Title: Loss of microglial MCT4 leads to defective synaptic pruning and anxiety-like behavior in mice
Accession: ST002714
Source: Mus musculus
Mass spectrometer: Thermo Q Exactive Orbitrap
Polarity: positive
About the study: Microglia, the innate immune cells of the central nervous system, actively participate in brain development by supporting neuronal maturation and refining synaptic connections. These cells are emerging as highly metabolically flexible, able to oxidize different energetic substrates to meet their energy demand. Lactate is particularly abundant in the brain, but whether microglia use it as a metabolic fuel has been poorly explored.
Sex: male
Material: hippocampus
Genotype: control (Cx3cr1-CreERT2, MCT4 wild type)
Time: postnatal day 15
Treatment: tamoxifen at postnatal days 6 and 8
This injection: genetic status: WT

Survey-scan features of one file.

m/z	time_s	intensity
129.959	105	5.4e4
167.982	105	4.8e4
70.048	105	4.1e4
180.099	106	9.3e4
223.094	106	5.2e4
187.127	106	3.3e4
153.994	106	5.1e5
212.144	106	4.2e5
170.118	106	1.7e5
215.125	106	1.5e5
115.964	106	1.3e5
188.128	106	1.2e5
149.024	106	1.0e5
142.123	106	6.8e4
166.991	106	5.8e4
125.096	106	5.7e4
151.076	106	5.1e4
180.045	106	5.5e5
176.144	106	4.2e5
199.015	106	4.1e5
123.049	106	4.0e5
223.988	106	3.5e5
132.531	106	3.0e5
180.022	106	2.6e5
155.987	106	2.5e5
167.999	106	2.3e5
122.097	106	1.9e5
182.977	106	1.0e5
174.999	106	1.0e5
178.159	106	9.4e4
251.125	106	9.1e4
157.006	106	9.0e4
94.546	106	8.5e4
132.035	106	7.9e4
123.046	106	7.9e4
195.020	106	7.3e4
184.990	106	6.8e4
211.133	106	6.4e4
165.983	106	6.2e4
188.958	106	6.2e4
124.957	106	4.3e4
143.082	106	3.8e4
171.149	107	4.6e5
90.009	107	4.0e5
88.509	107	3.4e5
239.175	107	3.3e5
223.142	107	3.2e5
215.979	107	2.8e5
91.006	107	2.4e5
118.032	107	1.6e5
91.505	107	1.1e5
190.958	107	7.5e4
207.018	107	7.0e4
94.547	107	6.3e4
160.984	107	5.9e4
227.201	107	5.1e4
242.022	107	5.1e4
143.981	107	4.8e4
83.517	107	3.5e4
179.107	107	3.4e4
67.996	107	3.1e4
171.100	107	2.1e5
178.991	107	1.1e5
137.000	107	1.0e5
90.005	107	9.7e4
162.575	107	5.9e4
250.147	107	3.1e4
113.071	107	3.6e5
181.015	107	2.5e5
183.986	107	1.3e5
72.937	107	1.2e5
202.126	107	1.2e5
119.026	107	1.0e5
226.012	107	7.3e4
468.309	107	5.5e4
106.029	107	5.3e4
152.071	107	4.4e4
135.003	107	4.4e4
105.954	107	4.0e4
234.170	107	3.8e4
89.002	107	3.4e4
68.993	108	4.5e5
213.983	108	3.8e5
183.010	108	1.1e5
124.544	108	9.4e4
214.145	108	6.1e4
97.065	108	4.5e4
83.047	108	4.3e4
100.112	108	3.7e4
172.976	108	3.7e4
321.131	108	2.9e5
194.022	108	2.8e5
154.985	108	2.7e5
299.149	108	1.9e5
132.035	108	9.1e4
227.128	108	4.7e4
200.013	108	3.9e4
149.988	108	3.9e4
135.081	108	1.3e5
129.536	108	9.7e4
100.051	108	4.6e4
172.133	109	4.6e5
131.035	109	1.2e5
109.101	109	1.1e5
331.205	109	7.5e4
119.523	109	6.0e4
119.086	109	4.7e4
73.047	109	4.1e4
239.165	109	3.1e4
84.507	109	2.5e4
117.066	109	1.0e5
155.107	109	9.9e4
116.524	109	4.9e4
105.045	109	2.4e4
213.142	109	4.9e5
116.107	109	2.2e5
102.066	109	9.8e4
163.991	109	7.9e4
296.147	109	7.0e4
202.159	109	6.5e4
108.023	109	5.8e4
223.181	109	5.2e4
518.322	109	4.2e4
568.340	109	4.0e4
439.302	109	3.7e4
196.007	109	3.4e4
227.164	109	3.2e4
81.045	110	2.5e5
404.222	110	1.6e5
274.274	110	8.2e4
196.013	110	7.2e4
330.228	110	7.0e4
230.248	110	5.3e4
133.530	110	4.9e4
303.059	110	4.8e4
406.759	110	3.5e4
193.123	110	2.8e4
228.007	110	2.5e4
523.359	110	3.2e4
68.993	110	2.1e5
310.162	110	6.1e4
208.016	110	4.1e4
397.325	110	3.8e4
496.340	111	2.8e5
205.017	111	1.8e5
218.121	111	1.6e5
194.118	111	1.1e5
90.507	111	9.1e4
257.168	111	4.4e4
290.610	111	3.3e4
413.781	111	3.2e4
104.016	111	2.3e4
81.521	111	3.5e5
84.508	111	1.0e5
115.077	111	9.9e4
432.257	111	4.7e4
385.754	111	4.7e4
209.154	111	2.6e4
153.128	111	2.1e4
400.342	111	2.0e5
90.009	111	1.8e5
390.207	111	1.6e5
190.072	111	1.1e5
332.243	111	6.2e4
274.625	111	5.9e4
414.254	111	4.6e4
398.762	111	4.3e4
830.566	111	4.0e4
728.520	111	3.9e4
860.510	111	3.9e4
858.601	111	2.7e4
151.112	111	2.2e4
101.071	112	4.6e5
299.633	112	1.6e5
419.250	112	1.2e5
430.748	112	8.6e4
84.619	112	6.5e4
410.762	112	6.4e4
478.330	112	5.4e4
428.269	112	5.1e4
291.647	112	3.7e4
828.552	112	2.9e4
308.091	112	2.9e4
526.313	112	2.3e4
354.285	112	2.0e4
494.324	112	3.6e5
524.371	112	3.6e5
186.131	112	3.3e5
432.764	112	2.1e5
399.770	112	1.6e5
97.076	112	1.4e5
420.764	112	1.3e5
431.756	112	1.2e5
464.314	112	1.1e5
522.356	112	1.1e5
394.242	112	1.1e5
438.298	112	1.0e5
415.262	112	1.0e5
566.322	112	8.0e4
497.343	112	7.8e4
